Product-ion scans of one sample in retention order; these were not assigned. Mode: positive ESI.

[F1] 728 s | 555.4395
107.0902 6, 124.1211 6, 173.1305 7, 207.1203 6, 225.2210 6, 256.2211 8, 282.3178 7, 431.3550 9, 444.3726 7, 523.4310 13, 552.3527 12, 552.4424 14, 552.4919 7, 552.6076 10, 553.3577 9, 553.4315 15, 553.5021 6, 555.4365 100

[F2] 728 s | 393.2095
120.9837 4, 158.0270 4, 158.9694 4, 189.0820 4, 190.9751 4, 196.1447 4, 197.1187 4, 226.9548 5, 227.9472 4, 238.9855 6, 390.1793 4, 390.2343 4, 391.1960 3, 391.2791 3, 393.2102 100

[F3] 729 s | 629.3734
122.0965 18, 160.9678 11, 191.1071 12, 226.9477 11, 294.9315 17, 357.2223 14, 362.9254 13, 430.9541 13, 558.9741 10, 563.4722 10, 585.4092 13, 611.3571 11, 626.4074 10, 626.4437 13, 626.4805 11, 627.3691 25, 627.4936 19, 629.3707 100

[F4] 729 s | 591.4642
157.0801 42, 173.0729 39, 268.3040 38, 295.1845 40, 388.8438 71, 389.8609 37, 409.3424 41, 456.8395 49, 485.2867 38, 519.4614 49, 525.2910 100, 534.4649 49, 538.6033 41, 539.7185 39, 557.8406 37, 573.8730 50, 588.4611 45, 589.3587 78

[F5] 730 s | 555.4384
107.0880 9, 157.1073 9, 194.1037 10, 226.9528 10, 268.2209 9, 347.2682 10, 431.3700 9, 509.5434 10, 521.3448 10, 552.3541 16, 552.4355 15, 552.6055 13, 552.6165 10, 553.3580 26, 553.4171 20, 553.4561 13, 553.6043 10, 555.4387 100

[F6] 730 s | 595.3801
157.1722 11, 165.0152 9, 188.0978 9, 226.9511 20, 256.9625 15, 293.9339 9, 321.8904 11, 349.1353 10, 470.2561 11, 525.2881 26, 526.2898 13, 534.6527 9, 538.5693 9, 538.6006 9, 547.1656 11, 592.4605 13, 593.4439 20, 595.3790 100

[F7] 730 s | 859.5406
158.9630 15, 226.9499 24, 243.9395 8, 265.9636 9, 282.9890 9, 345.2600 8, 362.9199 12, 430.8378 9, 459.2721 8, 494.5501 8, 496.5483 8, 545.0941 9, 583.8751 12, 599.4224 9, 855.6664 11, 856.6558 10, 857.7387 11, 859.5388 100

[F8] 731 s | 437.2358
117.0880 6, 184.8882 5, 232.1336 6, 239.1512 5, 256.2992 5, 285.1457 6, 300.9581 5, 302.1662 4, 357.2065 5, 371.1602 6, 373.1721 5, 420.7390 5, 434.2011 5, 434.2897 8, 434.3523 5, 435.1777 5, 435.2180 7, 437.2351 100

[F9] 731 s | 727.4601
122.0959 6, 165.0100 5, 186.0234 6, 226.9520 21, 259.2870 5, 290.7180 6, 321.8687 5, 341.2479 7, 350.9747 5, 352.9013 6, 464.2157 6, 657.3708 6, 685.4340 45, 686.4360 29, 687.4257 16, 688.4520 8, 725.6873 6, 727.4553 100

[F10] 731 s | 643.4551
122.0928 11, 158.9612 8, 213.1379 8, 226.9593 8, 242.9271 9, 243.2125 11, 315.1909 8, 320.8733 8, 336.9160 8, 387.2128 12, 396.3632 8, 400.2121 8, 458.3382 8, 482.6848 8, 609.4655 8, 640.4085 25, 641.4267 11, 643.4501 100

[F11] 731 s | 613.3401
135.0016 9, 158.9686 9, 184.8878 8, 208.0174 8, 213.1321 8, 219.1085 9, 272.1760 9, 315.1944 8, 359.2218 8, 393.2075 7, 550.4230 8, 609.6740 10, 610.3546 9, 610.6439 9, 611.3520 8, 611.4885 9, 611.6709 13, 613.3403 100

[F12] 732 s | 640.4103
108.0747 22, 109.0722 20, 171.0623 21, 172.0607 20, 226.9510 31, 265.9569 50, 294.9617 26, 331.1434 21, 365.2332 36, 387.2098 20, 508.9044 20, 553.4529 20, 569.3170 24, 571.3123 30, 581.3171 21, 637.5347 21, 638.4345 30, 640.4141 100

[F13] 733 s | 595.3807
142.0591 8, 158.9640 10, 184.8899 7, 226.2253 7, 226.9500 11, 234.1393 7, 270.3045 7, 272.2385 7, 363.1481 7, 421.2414 7, 430.9161 18, 431.9165 7, 525.2859 22, 525.8167 7, 592.3801 12, 592.6010 8, 593.3608 11, 595.3800 100

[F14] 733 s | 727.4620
122.0937 7, 197.9715 8, 226.9479 11, 252.8792 6, 294.9276 7, 320.8610 9, 336.9261 6, 363.2543 7, 387.9997 6, 399.8340 6, 525.2975 7, 544.9225 6, 555.4308 6, 685.4320 42, 686.4417 33, 687.4468 9, 725.4089 11, 727.4580 100

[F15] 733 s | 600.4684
158.9626 28, 226.9500 100, 253.2147 23, 265.9603 17, 293.2111 19, 294.9356 36, 310.3021 16, 327.2305 18, 343.2272 23, 362.9268 17, 419.1159 16, 430.9138 22, 507.3164 16, 597.3168 20, 597.3798 26, 597.4457 47, 598.3789 21, 598.4681 30

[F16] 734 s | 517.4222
135.0017 7, 167.0952 7, 236.2058 7, 242.9251 8, 250.2309 7, 278.2282 7, 371.2948 7, 401.9463 7, 441.2945 18, 447.3482 7, 489.3414 8, 514.4280 7, 514.5412 17, 515.2593 7, 515.3101 8, 515.3565 11, 515.3966 10, 517.4213 100

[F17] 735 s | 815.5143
141.1213 12, 150.1274 31, 158.9625 20, 226.9527 23, 230.1187 13, 234.8893 10, 237.1151 10, 252.8920 11, 270.9778 15, 276.2366 10, 320.0612 10, 447.9041 11, 451.2083 10, 538.2627 10, 547.8444 13, 702.8880 12, 813.6475 11, 815.5142 100

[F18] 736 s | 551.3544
97.1064 7, 197.1327 6, 235.2050 10, 290.8206 7, 303.1400 6, 447.2648 6, 472.8848 6, 481.2590 23, 482.2661 8, 508.5419 10, 509.5517 9, 537.9447 7, 548.3692 7, 548.5766 8, 548.6189 11, 549.2531 7, 549.4414 8, 551.3538 100

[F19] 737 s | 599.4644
131.0834 4, 158.9638 11, 159.9695 5, 181.1190 5, 226.9527 23, 247.0554 5, 292.1523 5, 343.1855 7, 362.9292 8, 430.9090 7, 509.2696 6, 516.2461 6, 554.4195 7, 596.3845 27, 597.1406 5, 597.4144 12, 597.4434 11, 599.4643 100

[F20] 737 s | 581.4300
226.9493 10, 245.0511 5, 254.2802 7, 263.2012 5, 282.3137 9, 313.1815 13, 341.2096 12, 392.4395 5, 433.3210 6, 443.3045 5, 492.5524 6, 514.4317 6, 576.9077 5, 578.4271 11, 578.6409 6, 579.3474 14, 579.4460 23, 581.4218 100

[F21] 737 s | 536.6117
129.9866 13, 130.9922 9, 226.9520 14, 254.2870 8, 265.9596 27, 270.3252 9, 281.0377 8, 284.3315 10, 332.2716 9, 333.9535 8, 401.9406 11, 453.7874 8, 469.2047 10, 492.5478 10, 493.3437 9, 533.3524 8, 534.5670 15, 536.6140 100

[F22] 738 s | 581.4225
149.1409 1, 254.2831 1, 263.2003 1, 268.2994 1, 282.3141 2, 313.1790 9, 314.1812 1, 341.2119 9, 342.2135 1, 453.3756 1, 492.5380 2, 578.4402 1, 578.5865 2, 579.1893 2, 579.3543 4, 579.4390 8, 579.4982 1, 581.4224 100

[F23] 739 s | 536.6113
129.9862 12, 154.1257 10, 226.9472 15, 236.2426 11, 256.2550 11, 265.9614 32, 268.9518 12, 283.3241 10, 284.2982 19, 326.3452 10, 334.3423 10, 336.9311 10, 355.2124 10, 464.5338 15, 508.5304 10, 534.5515 18, 534.5925 16, 536.6097 100

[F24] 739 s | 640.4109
122.0945 13, 169.0847 16, 205.1884 12, 226.9508 24, 265.9651 27, 282.3184 17, 284.2730 13, 294.9416 12, 310.3130 13, 362.9196 14, 363.2320 12, 431.9170 12, 439.9119 14, 559.4423 19, 569.3144 22, 637.3368 16, 637.4351 15, 640.4085 100

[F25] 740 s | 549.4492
123.1144 5, 130.0228 6, 159.1123 5, 166.1245 5, 225.1256 6, 293.1980 5, 298.3479 7, 378.3740 6, 464.5138 7, 481.2645 14, 482.2737 10, 508.5364 12, 546.4160 15, 546.5736 6, 547.3426 6, 547.4220 16, 547.5081 6, 549.4493 100

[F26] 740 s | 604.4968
104.9988 20, 265.9684 7, 273.1874 7, 282.3138 8, 301.2180 7, 302.2232 7, 333.9499 7, 345.2039 8, 373.2411 6, 401.9351 7, 506.7396 6, 559.4395 100, 560.4431 37, 561.4407 7, 601.3460 8, 601.4863 9, 602.3510 6, 602.4789 10

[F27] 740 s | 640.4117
193.1183 16, 214.7659 16, 226.9499 37, 287.1430 15, 304.9675 15, 335.2605 15, 344.2187 16, 362.9253 27, 401.9366 18, 472.8922 17, 501.0656 17, 555.2118 20, 569.3129 47, 571.4346 23, 573.4399 16, 581.4149 16, 638.4481 18, 640.4100 100

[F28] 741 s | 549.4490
155.0713 5, 226.9515 7, 273.1332 5, 296.3383 5, 310.3135 7, 319.2091 7, 327.2266 12, 426.2285 5, 464.5217 7, 465.2469 6, 481.2673 24, 505.3947 6, 508.5437 21, 520.5648 7, 530.9789 5, 546.4247 23, 547.4031 7, 549.4499 100

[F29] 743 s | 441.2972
145.0635 7, 216.9113 8, 239.2309 6, 265.9567 9, 275.1191 7, 285.8449 6, 304.1724 7, 307.1160 11, 312.1732 7, 316.1595 7, 337.1385 8, 338.3932 8, 382.1643 9, 401.0004 11, 438.2400 18, 439.2337 10, 439.2682 10, 441.2958 100

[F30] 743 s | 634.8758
90.9792 12, 158.9628 40, 226.9512 100, 227.9555 18, 228.9500 14, 295.3136 11, 362.9248 59, 418.2520 15, 430.9129 58, 474.3075 20, 498.9022 11, 530.3721 16, 566.8760 23, 569.3117 11, 586.4390 16, 587.4388 12, 631.4479 14, 632.2667 12

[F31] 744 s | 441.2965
167.0719 4, 263.1245 5, 266.7072 4, 273.0600 5, 277.1015 4, 297.0882 4, 315.1449 4, 326.2145 4, 361.3033 4, 398.0609 5, 399.0026 5, 401.2719 4, 423.3517 4, 438.2400 7, 438.2889 4, 438.3681 4, 441.2962 100

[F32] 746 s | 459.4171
121.0976 5, 156.0741 3, 184.8936 3, 201.1659 3, 225.1106 3, 226.9530 8, 254.0648 3, 255.9272 4, 257.0651 3, 333.1101 3, 337.1726 3, 393.2045 3, 404.4166 3, 415.2649 3, 456.2283 3, 457.2024 3, 457.2857 5, 459.4170 100

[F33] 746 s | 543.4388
122.0962 8, 123.1236 9, 179.1342 9, 206.0534 9, 206.8999 9, 301.1196 8, 311.0219 9, 336.9372 9, 387.4049 8, 404.8250 8, 479.2117 9, 497.3847 10, 517.0058 10, 540.4418 15, 541.2783 19, 541.4249 15, 541.8199 9, 543.4387 100

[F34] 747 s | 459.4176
63.9491 1, 144.1018 1, 145.1286 1, 226.9505 4, 233.2025 2, 276.1143 2, 313.1452 1, 326.8695 2, 337.1868 2, 393.2475 2, 430.9744 1, 433.0717 1, 455.3159 2, 456.3128 2, 457.2848 4, 457.3036 2, 457.3170 3, 459.4165 100

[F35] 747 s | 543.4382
226.9515 10, 230.9316 8, 242.9258 8, 257.0457 9, 270.2851 8, 270.9760 10, 327.3375 8, 342.8680 8, 357.1919 7, 439.3735 8, 475.2936 7, 496.3314 8, 498.2975 8, 507.8056 8, 518.8804 7, 540.4520 10, 541.4465 25, 543.4382 100

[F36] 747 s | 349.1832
129.0901 8, 179.1393 7, 216.9206 6, 262.1346 6, 289.1223 6, 304.2425 7, 347.1317 9, 349.1844 100

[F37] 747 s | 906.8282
158.9679 21, 226.9502 100, 362.9250 39, 430.9110 44, 466.5289 20, 498.8988 22, 511.2469 16, 558.2398 13, 566.8914 17, 581.2166 32, 631.2479 30, 632.2559 16, 634.8779 28, 702.8568 21, 770.8489 27, 838.8461 14, 903.5634 18, 904.5655 23

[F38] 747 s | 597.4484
158.9606 27, 171.0287 10, 226.9504 36, 235.2112 14, 281.2432 15, 282.2507 9, 293.2058 11, 294.9356 19, 311.9454 12, 430.9125 22, 538.5766 10, 594.2348 9, 594.4067 13, 594.6430 15, 595.3835 100, 595.4775 9, 595.5212 13, 597.4478 43

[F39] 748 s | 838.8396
158.9611 16, 226.9511 100, 228.9527 8, 294.9424 11, 311.2947 9, 362.9284 19, 430.9186 25, 466.5352 8, 498.8966 11, 527.4193 7, 566.8851 15, 634.8727 16, 693.4551 7, 702.8605 25, 703.8577 7, 770.8530 21, 771.4877 11, 835.5690 7

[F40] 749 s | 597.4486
122.0980 8, 158.9646 16, 226.9498 39, 228.9603 6, 235.2122 11, 268.2996 7, 281.2444 11, 282.2539 8, 369.2299 7, 430.9065 13, 465.3567 7, 526.2860 8, 535.4861 7, 562.3514 8, 594.6544 6, 595.3796 100, 595.6880 8, 597.4442 23

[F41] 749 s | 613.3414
108.0828 11, 173.0724 11, 226.9535 10, 235.1407 12, 265.9729 10, 282.3164 10, 349.1781 9, 370.1905 9, 393.2151 10, 476.1695 9, 563.4847 10, 610.4046 10, 610.5403 9, 611.3322 12, 611.3729 14, 611.4125 10, 611.6309 11, 613.3393 100

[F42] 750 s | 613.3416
108.0798 18, 122.1003 22, 226.9525 18, 232.9682 9, 265.9666 10, 273.1619 9, 303.1045 10, 406.9410 12, 425.2538 10, 481.2691 12, 497.3243 10, 544.3463 9, 565.6652 9, 592.8181 9, 609.3758 9, 610.6799 11, 611.3445 12, 613.3461 100

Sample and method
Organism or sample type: Cyanobacteria
Acquired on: maXis
Preparation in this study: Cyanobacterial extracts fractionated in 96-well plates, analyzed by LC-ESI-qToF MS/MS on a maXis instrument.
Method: LC-ESI-qToF MS/MS, maXis
Data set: Cyanobacteria
Repository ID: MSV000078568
